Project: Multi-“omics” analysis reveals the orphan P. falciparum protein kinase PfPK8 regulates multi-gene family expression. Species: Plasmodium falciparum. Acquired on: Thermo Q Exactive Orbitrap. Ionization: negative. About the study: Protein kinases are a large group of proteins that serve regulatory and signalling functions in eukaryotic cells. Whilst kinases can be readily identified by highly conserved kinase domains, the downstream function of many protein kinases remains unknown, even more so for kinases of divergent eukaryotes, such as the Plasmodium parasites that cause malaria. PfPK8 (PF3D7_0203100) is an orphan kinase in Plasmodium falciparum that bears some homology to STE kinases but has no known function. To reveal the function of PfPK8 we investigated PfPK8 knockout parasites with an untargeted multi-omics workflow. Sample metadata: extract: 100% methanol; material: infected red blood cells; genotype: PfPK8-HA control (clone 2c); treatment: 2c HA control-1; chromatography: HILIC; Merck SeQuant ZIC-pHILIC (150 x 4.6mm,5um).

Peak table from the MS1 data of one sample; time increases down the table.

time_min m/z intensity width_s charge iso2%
12.52 249.137 7.8e4 22 - -
12.52 442.195 6.7e4 10 - -
12.52 135.945 6.7e4 118 - -
12.52 236.105 6.6e4 15 - -
12.52 273.073 5.7e4 9 - -
12.53 863.566 2.4e5 48 1 20
12.53 199.001 2.4e5 11 - -
12.53 108.902 2.0e5 35 - -
12.53 631.248 2.0e5 13 - -
12.53 154.046 2.0e5 11 - -
12.53 134.943 9.3e4 12 - -
12.53 166.975 7.6e4 12 - -
12.53 154.881 5.9e4 12 - -
12.53 210.842 5.6e4 7 - -
12.53 424.212 5.1e4 15 - -
12.55 89.024 4.8e5 21 1 -
12.55 368.158 1.1e5 16 - -
12.55 544.227 5.7e4 9 - -
12.55 424.136 5.1e4 6 - -
12.56 316.115 4.0e5 14 1 -
12.56 152.884 1.3e5 24 - -
12.56 835.535 8.7e4 33 - -
12.56 416.179 6.2e4 4 - -
12.56 354.089 5.9e4 10 - -
12.56 363.972 5.3e4 32 - -
12.56 361.975 5.2e4 13 - -
12.58 128.892 1.5e5 21 - -
12.58 352.092 1.5e5 12 - -
12.58 456.174 1.2e5 11 1 -
12.58 861.550 8.6e4 23 - -
12.58 259.094 7.3e4 8 - -
12.58 268.105 5.7e4 13 - -
12.58 495.193 5.2e4 8 - -
12.59 208.935 8.2e4 28 - -
12.61 112.997 3.6e5 4 - -
12.61 132.946 1.9e5 29 - -
12.61 130.889 1.8e5 20 - -
12.61 164.839 1.6e5 7 - -
12.61 201.802 1.3e5 6 - -
12.61 166.835 1.1e5 4 - -
